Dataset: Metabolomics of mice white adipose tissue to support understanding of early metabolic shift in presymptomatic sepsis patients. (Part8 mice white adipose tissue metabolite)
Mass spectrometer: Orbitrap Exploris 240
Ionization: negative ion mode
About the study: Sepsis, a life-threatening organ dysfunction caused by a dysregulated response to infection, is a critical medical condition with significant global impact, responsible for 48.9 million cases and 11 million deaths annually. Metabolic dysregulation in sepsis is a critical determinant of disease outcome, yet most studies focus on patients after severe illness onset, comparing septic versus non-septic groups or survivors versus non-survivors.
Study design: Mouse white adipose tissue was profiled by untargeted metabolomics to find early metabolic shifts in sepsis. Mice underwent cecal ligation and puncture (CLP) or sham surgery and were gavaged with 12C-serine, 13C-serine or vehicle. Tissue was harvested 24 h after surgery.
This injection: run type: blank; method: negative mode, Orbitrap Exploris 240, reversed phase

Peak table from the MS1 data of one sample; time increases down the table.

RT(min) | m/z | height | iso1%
11.05 | 271.228 | 3.6e4 | -
11.06 | 597.789 | 3.5e4 | -
11.06 | 221.842 | 3.0e4 | -
11.06 | 204.974 | 2.8e4 | -
11.07 | 660.824 | 4.9e4 | -
11.07 | 330.899 | 3.3e4 | -
11.07 | 256.921 | 3.3e4 | -
11.09 | 754.740 | 6.7e4 | -
11.09 | 672.780 | 4.2e4 | -
11.09 | 557.871 | 3.2e4 | -
11.09 | 189.940 | 3.1e4 | -
11.09 | 562.778 | 2.7e4 | -
11.09 | 330.886 | 2.6e4 | -
11.09 | 488.808 | 2.5e4 | -
11.10 | 131.944 | 3.7e4 | -
11.10 | 398.887 | 2.6e4 | -
11.10 | 372.901 | 2.5e4 | -
11.11 | 248.922 | 4.0e4 | -
11.11 | 271.874 | 4.0e4 | -
11.11 | 83.931 | 3.9e4 | -
11.11 | 284.878 | 2.7e4 | -
11.11 | 527.808 | 2.6e4 | -
11.11 | 466.796 | 2.5e4 | -
11.12 | 102.934 | 8.0e4 | -
11.12 | 690.750 | 4.6e4 | -
11.12 | 118.993 | 4.6e4 | -
11.12 | 176.949 | 4.3e4 | -
11.12 | 606.735 | 3.2e4 | -
11.12 | 483.792 | 2.9e4 | -
11.13 | 224.909 | 4.7e4 | -
11.13 | 538.801 | 4.2e4 | -
11.13 | 302.874 | 4.1e4 | -
11.13 | 262.858 | 4.1e4 | -
11.13 | 319.890 | 3.6e4 | -
11.13 | 260.902 | 3.4e4 | -
11.13 | 535.807 | 3.2e4 | -
11.13 | 292.883 | 3.1e4 | -
11.13 | 290.890 | 2.9e4 | -
11.14 | 289.895 | 4.6e4 | -
11.14 | 320.834 | 4.0e4 | -
11.14 | 203.074 | 3.8e4 | -
11.14 | 156.895 | 3.5e4 | -
11.14 | 114.949 | 3.5e4 | -
11.14 | 141.936 | 3.5e4 | -
11.14 | 342.825 | 3.3e4 | -
11.14 | 306.908 | 3.2e4 | -
11.14 | 230.905 | 2.8e4 | -
11.15 | 89.941 | 4.2e4 | -
11.15 | 305.870 | 3.6e4 | -
11.16 | 426.829 | 4.7e4 | -
11.16 | 561.866 | 3.2e4 | -
11.16 | 171.947 | 3.0e4 | -
11.17 | 365.884 | 4.3e4 | -
11.17 | 790.696 | 3.7e4 | -
11.17 | 276.896 | 3.6e4 | -
11.17 | 130.984 | 3.3e4 | -
11.17 | 347.841 | 3.2e4 | -
11.17 | 324.908 | 2.7e4 | -
11.17 | 494.816 | 2.6e4 | -
11.18 | 157.863 | 3.2e4 | -
11.18 | 402.851 | 2.8e4 | -
11.18 | 189.940 | 2.8e4 | -
11.18 | 130.940 | 2.6e4 | -
11.18 | 305.910 | 2.4e4 | -
11.20 | 308.864 | 3.8e4 | -
11.20 | 553.877 | 3.3e4 | -
11.20 | 333.865 | 3.1e4 | -
11.21 | 616.767 | 3.8e4 | -
11.21 | 182.902 | 3.7e4 | -
11.21 | 418.846 | 3.6e4 | -
11.21 | 606.735 | 3.5e4 | -
11.21 | 538.826 | 3.3e4 | -
11.21 | 214.880 | 3.0e4 | -
11.21 | 119.033 | 2.8e4 | -
11.21 | 292.883 | 2.6e4 | -
11.21 | 482.811 | 2.5e4 | -
11.22 | 104.929 | 4.5e4 | -
11.22 | 394.817 | 4.0e4 | -
11.22 | 463.890 | 3.6e4 | -
11.22 | 414.851 | 3.4e4 | -
11.22 | 251.914 | 3.4e4 | -
11.22 | 187.098 | 3.2e4 | -
11.22 | 170.833 | 2.8e4 | -
11.23 | 219.950 | 9.5e4 | -
11.23 | 162.933 | 3.2e4 | -
11.23 | 557.814 | 2.6e4 | -
11.24 | 223.951 | 4.2e4 | -
11.24 | 166.994 | 3.7e4 | -
11.24 | 218.868 | 3.7e4 | -
11.24 | 193.997 | 3.4e4 | -
11.24 | 261.900 | 2.6e4 | -
11.24 | 422.153 | 2.4e4 | -
11.25 | 325.907 | 4.7e4 | -
11.25 | 518.831 | 4.5e4 | -
11.25 | 602.765 | 2.9e4 | -
11.26 | 159.008 | 2.8e4 | -
11.26 | 328.891 | 2.6e4 | -
11.27 | 348.839 | 4.4e4 | -
11.27 | 221.842 | 3.1e4 | -
11.27 | 120.908 | 2.7e4 | -
11.27 | 123.911 | 2.7e4 | -
11.27 | 227.887 | 2.6e4 | -
11.27 | 460.894 | 2.5e4 | -
11.28 | 251.938 | 4.2e4 | -
11.28 | 206.855 | 3.5e4 | -
11.28 | 271.874 | 3.4e4 | -
11.28 | 228.897 | 3.4e4 | -
11.28 | 550.800 | 3.3e4 | -
11.28 | 157.863 | 3.2e4 | -
11.28 | 618.736 | 2.5e4 | -
11.28 | 526.810 | 2.5e4 | -
11.29 | 343.893 | 4.3e4 | -
11.29 | 209.919 | 4.3e4 | -
11.29 | 417.849 | 3.8e4 | -
11.29 | 256.921 | 3.4e4 | -
11.29 | 756.740 | 3.4e4 | -
11.30 | 236.920 | 3.4e4 | -
11.30 | 790.697 | 2.9e4 | -
11.30 | 262.858 | 2.9e4 | -
11.32 | 238.858 | 3.9e4 | -
11.32 | 342.824 | 3.2e4 | -
11.32 | 129.933 | 2.4e4 | -
11.33 | 212.921 | 6.3e4 | -
11.33 | 204.974 | 3.3e4 | -
11.33 | 117.000 | 2.9e4 | -
11.34 | 132.923 | 4.8e4 | -
11.34 | 302.874 | 4.3e4 | -
11.34 | 541.824 | 4.1e4 | -
11.34 | 414.851 | 3.3e4 | -
11.34 | 181.907 | 3.0e4 | -
11.34 | 208.922 | 2.5e4 | -
11.35 | 380.922 | 5.3e4 | -
11.35 | 184.890 | 4.3e4 | -
11.35 | 778.711 | 3.6e4 | -
11.35 | 539.826 | 3.4e4 | -
11.35 | 312.837 | 3.1e4 | -
11.35 | 171.947 | 3.0e4 | -
11.35 | 204.897 | 2.9e4 | -
11.35 | 418.846 | 2.5e4 | -
11.35 | 264.889 | 2.5e4 | -
11.36 | 219.950 | 9.9e4 | -
11.36 | 187.098 | 3.3e4 | -
11.36 | 209.928 | 2.6e4 | -
11.36 | 488.808 | 2.6e4 | -
11.37 | 598.854 | 3.9e4 | -
11.37 | 203.074 | 3.5e4 | -
11.37 | 314.848 | 3.3e4 | -
11.37 | 83.931 | 3.0e4 | -
11.38 | 474.781 | 4.9e4 | -
11.38 | 519.779 | 4.0e4 | -
11.38 | 174.952 | 3.4e4 | -
11.38 | 518.831 | 3.4e4 | -
11.38 | 146.884 | 3.1e4 | -
11.38 | 557.870 | 2.7e4 | -
11.39 | 237.873 | 4.5e4 | -
11.39 | 407.879 | 3.9e4 | -
11.39 | 744.784 | 3.5e4 | -
11.40 | 141.936 | 3.9e4 | -
11.40 | 343.893 | 3.7e4 | -
11.40 | 230.905 | 3.0e4 | -
11.40 | 170.833 | 3.0e4 | -
11.40 | 318.891 | 2.8e4 | -
11.41 | 178.961 | 3.7e4 | -
11.41 | 208.977 | 3.4e4 | -
11.42 | 219.951 | 9.8e4 | -
11.42 | 102.934 | 8.0e4 | -
11.42 | 860.677 | 3.4e4 | -
11.42 | 330.827 | 2.9e4 | -
11.42 | 347.841 | 2.9e4 | -
11.42 | 192.890 | 2.6e4 | -
11.44 | 483.792 | 3.9e4 | -
11.44 | 398.887 | 3.6e4 | -
11.44 | 204.974 | 3.6e4 | -
11.44 | 141.868 | 3.2e4 | -
11.44 | 778.711 | 3.2e4 | -
11.45 | 228.897 | 3.9e4 | -
11.45 | 118.993 | 3.6e4 | -
11.45 | 403.849 | 3.5e4 | -
11.45 | 159.008 | 3.2e4 | -
11.45 | 130.984 | 3.1e4 | -
11.46 | 214.926 | 3.0e4 | -
11.46 | 388.890 | 2.8e4 | -
11.47 | 100.953 | 3.6e4 | -
11.47 | 248.922 | 3.4e4 | -
11.47 | 350.858 | 2.8e4 | -
11.47 | 290.890 | 2.5e4 | -
11.48 | 256.921 | 3.3e4 | -
11.48 | 148.939 | 2.8e4 | -
11.49 | 175.962 | 5.9e4 | -
11.49 | 372.901 | 3.8e4 | -
11.49 | 306.908 | 3.7e4 | -
11.49 | 756.740 | 3.5e4 | -
11.50 | 218.952 | 4.4e4 | -
11.50 | 222.841 | 4.2e4 | -
11.51 | 489.826 | 5.3e4 | -
11.51 | 224.909 | 4.6e4 | -
11.51 | 422.153 | 4.1e4 | -
11.51 | 193.997 | 3.3e4 | -
11.51 | 189.940 | 2.7e4 | -
11.52 | 131.944 | 3.9e4 | -
11.52 | 330.827 | 3.2e4 | -
11.52 | 463.890 | 3.2e4 | -
11.52 | 251.915 | 3.2e4 | -
11.52 | 533.808 | 2.5e4 | -
11.53 | 231.871 | 4.6e4 | -
11.53 | 517.779 | 4.3e4 | -
11.53 | 790.695 | 3.7e4 | -
11.53 | 450.842 | 3.6e4 | -
11.53 | 678.797 | 3.4e4 | -
11.53 | 114.949 | 3.4e4 | -
11.53 | 621.766 | 3.4e4 | -
11.53 | 123.911 | 2.8e4 | -
11.53 | 209.929 | 2.6e4 | -
11.53 | 337.876 | 2.6e4 | -
11.54 | 219.951 | 9.5e4 | -
11.54 | 102.933 | 6.6e4 | -
11.54 | 117.000 | 3.2e4 | -
11.54 | 342.824 | 2.9e4 | -
11.54 | 594.838 | 2.6e4 | -
11.56 | 186.934 | 4.7e4 | -
11.56 | 606.788 | 3.3e4 | -
11.56 | 404.955 | 2.5e4 | -
11.57 | 270.971 | 4.0e4 | -
11.57 | 679.705 | 3.8e4 | -
11.57 | 507.876 | 3.6e4 | -
11.58 | 266.896 | 4.9e4 | -
11.58 | 271.228 | 4.0e4 | -
11.58 | 477.778 | 2.5e4 | -
11.59 | 214.880 | 3.4e4 | -
11.59 | 130.984 | 3.4e4 | -
11.59 | 180.919 | 2.7e4 | -
11.59 | 464.880 | 2.6e4 | -
11.59 | 495.791 | 2.5e4 | -
11.60 | 102.934 | 7.4e4 | -
11.60 | 468.816 | 4.9e4 | -
11.60 | 597.790 | 3.3e4 | -
11.60 | 156.895 | 3.2e4 | -
11.60 | 398.887 | 3.0e4 | -
11.60 | 141.936 | 3.0e4 | -
11.61 | 306.859 | 3.8e4 | -
11.61 | 346.864 | 3.6e4 | -
11.61 | 576.862 | 3.5e4 | -
11.61 | 673.743 | 3.5e4 | -
11.61 | 260.902 | 2.9e4 | -
11.61 | 130.939 | 2.6e4 | -
11.62 | 219.950 | 1.1e5 | -
11.62 | 480.811 | 4.7e4 | -
11.62 | 89.941 | 3.7e4 | -
11.62 | 262.858 | 3.3e4 | -
11.62 | 100.905 | 3.1e4 | -
11.62 | 157.863 | 3.1e4 | -
11.62 | 481.793 | 2.9e4 | -
11.62 | 318.891 | 2.7e4 | -
11.62 | 630.763 | 2.7e4 | -
11.63 | 218.868 | 4.4e4 | -
11.63 | 147.939 | 4.4e4 | -
11.63 | 340.203 | 3.5e4 | -
11.63 | 118.993 | 3.2e4 | -
11.63 | 83.931 | 3.2e4 | -
11.63 | 290.890 | 3.0e4 | -
11.63 | 744.784 | 2.6e4 | -
11.63 | 452.923 | 2.4e4 | -
11.64 | 146.884 | 3.5e4 | -
11.64 | 320.834 | 3.2e4 | -
11.64 | 472.812 | 2.9e4 | -
11.64 | 388.889 | 2.7e4 | -
11.64 | 119.033 | 2.7e4 | -
11.65 | 511.828 | 6.7e4 | -
11.66 | 748.723 | 3.8e4 | -
11.66 | 536.211 | 3.3e4 | -
11.66 | 606.788 | 2.9e4 | -
11.68 | 514.894 | 5.3e4 | -
11.68 | 339.233 | 4.7e4 | -
11.68 | 384.874 | 4.0e4 | -
11.68 | 128.871 | 3.1e4 | -
11.69 | 175.961 | 4.8e4 | -
11.69 | 221.842 | 3.9e4 | -
11.69 | 557.813 | 3.7e4 | -
11.69 | 328.890 | 3.4e4 | -
11.69 | 557.870 | 3.1e4 | -
11.69 | 208.977 | 2.7e4 | -
11.70 | 219.951 | 1.0e5 | -
11.70 | 147.942 | 3.3e4 | -
11.70 | 477.778 | 3.1e4 | -
11.70 | 324.847 | 3.0e4 | -
11.70 | 337.876 | 2.5e4 | -
11.70 | 306.925 | 2.5e4 | -
11.71 | 594.839 | 3.5e4 | -
11.71 | 344.864 | 3.3e4 | -
11.71 | 182.902 | 3.2e4 | -
11.71 | 553.876 | 3.1e4 | -
11.72 | 102.934 | 7.8e4 | -
11.72 | 246.908 | 3.2e4 | -
11.72 | 157.863 | 3.2e4 | -
11.72 | 238.859 | 2.6e4 | -
11.73 | 462.878 | 7.9e4 | -
11.73 | 179.903 | 3.0e4 | -
11.73 | 148.939 | 2.8e4 | -
11.73 | 418.846 | 2.5e4 | -
11.74 | 244.884 | 3.6e4 | -
11.75 | 355.849 | 4.5e4 | -
11.75 | 206.855 | 3.8e4 | -
11.75 | 154.974 | 3.3e4 | -
11.75 | 141.868 | 3.0e4 | -
11.75 | 209.929 | 2.7e4 | -
11.76 | 680.058 | 9.3e4 | 50
11.76 | 670.030 | 6.2e4 | -
11.76 | 87.925 | 5.4e4 | -
11.76 | 624.707 | 4.4e4 | -
11.76 | 173.876 | 3.1e4 | -
11.76 | 538.802 | 2.7e4 | -
11.77 | 200.859 | 1.0e5 | -
11.77 | 672.026 | 5.1e4 | -
11.77 | 202.929 | 3.8e4 | -
11.77 | 284.878 | 3.7e4 | -
11.77 | 330.899 | 3.3e4 | -
11.77 | 203.074 | 3.2e4 | -
11.77 | 167.924 | 2.7e4 | -
11.79 | 511.828 | 6.2e4 | -
11.79 | 517.779 | 3.9e4 | -
11.79 | 507.876 | 3.4e4 | -
11.79 | 363.882 | 3.2e4 | -
11.79 | 123.911 | 2.8e4 | -
11.79 | 618.736 | 2.5e4 | -
11.80 | 223.951 | 4.3e4 | -
11.80 | 346.864 | 4.0e4 | -
11.80 | 209.918 | 3.4e4 | -
11.80 | 539.825 | 2.9e4 | -
11.80 | 403.849 | 2.8e4 | -
11.80 | 348.839 | 2.7e4 | -
11.81 | 489.826 | 4.4e4 | -
11.81 | 318.798 | 4.3e4 | -
11.81 | 414.851 | 3.9e4 | -
11.81 | 538.826 | 3.7e4 | -
11.81 | 335.881 | 3.5e4 | -
11.81 | 398.887 | 3.2e4 | -
11.81 | 343.893 | 3.0e4 | -
11.81 | 488.778 | 2.8e4 | -
11.81 | 305.870 | 2.8e4 | -
11.81 | 608.735 | 2.5e4 | -
11.82 | 191.932 | 5.0e4 | -
11.82 | 790.696 | 3.9e4 | -
11.82 | 166.994 | 3.5e4 | -
11.82 | 130.984 | 3.1e4 | -
11.82 | 516.824 | 2.8e4 | -
11.83 | 238.858 | 4.1e4 | -
11.83 | 344.864 | 4.0e4 | -
11.83 | 579.811 | 3.8e4 | -
11.83 | 191.946 | 2.9e4 | -
11.84 | 219.950 | 1.0e5 | -
11.84 | 330.827 | 3.3e4 | -
11.84 | 174.952 | 3.0e4 | -
11.84 | 507.835 | 2.5e4 | -
11.85 | 175.962 | 5.4e4 | -
11.85 | 860.677 | 4.3e4 | -
11.85 | 541.824 | 4.1e4 | -
11.85 | 314.848 | 2.8e4 | -
11.86 | 756.741 | 3.3e4 | -
11.87 | 102.933 | 7.7e4 | -
11.87 | 598.854 | 4.2e4 | -
11.87 | 451.808 | 3.4e4 | -
11.87 | 147.935 | 3.1e4 | -
11.87 | 235.827 | 3.1e4 | -
11.87 | 292.883 | 2.8e4 | -
11.88 | 174.926 | 4.6e4 | -
11.88 | 172.894 | 4.2e4 | -
11.88 | 340.203 | 3.2e4 | -
11.88 | 191.937 | 2.9e4 | -
11.88 | 532.788 | 2.8e4 | -
11.89 | 297.925 | 5.3e4 | -
11.89 | 402.851 | 2.8e4 | -
11.91 | 462.878 | 5.5e4 | -
11.91 | 452.923 | 3.5e4 | -
11.91 | 306.925 | 3.5e4 | -
11.92 | 321.872 | 3.9e4 | -
11.92 | 256.868 | 3.3e4 | -
11.92 | 208.977 | 2.9e4 | -
11.93 | 184.890 | 4.0e4 | -
11.93 | 535.807 | 3.9e4 | -
11.93 | 218.868 | 2.9e4 | -
11.94 | 259.872 | 5.4e4 | -
11.94 | 244.884 | 4.7e4 | -
11.94 | 201.866 | 4.3e4 | -
11.94 | 83.931 | 4.1e4 | -
11.94 | 216.870 | 3.7e4 | -
11.94 | 142.929 | 3.1e4 | -
11.94 | 678.797 | 2.7e4 | -
11.95 | 104.929 | 4.7e4 | -
11.95 | 464.803 | 4.6e4 | -
11.95 | 556.720 | 4.3e4 | -
11.95 | 302.874 | 4.2e4 | -
11.95 | 778.711 | 4.0e4 | -
11.95 | 557.871 | 3.5e4 | -
11.95 | 342.825 | 2.8e4 | -
11.95 | 321.889 | 2.8e4 | -
11.95 | 495.791 | 2.6e4 | -
11.96 | 219.951 | 1.0e5 | -
11.96 | 270.971 | 4.9e4 | -
11.96 | 171.886 | 4.7e4 | -
11.96 | 365.884 | 3.8e4 | -
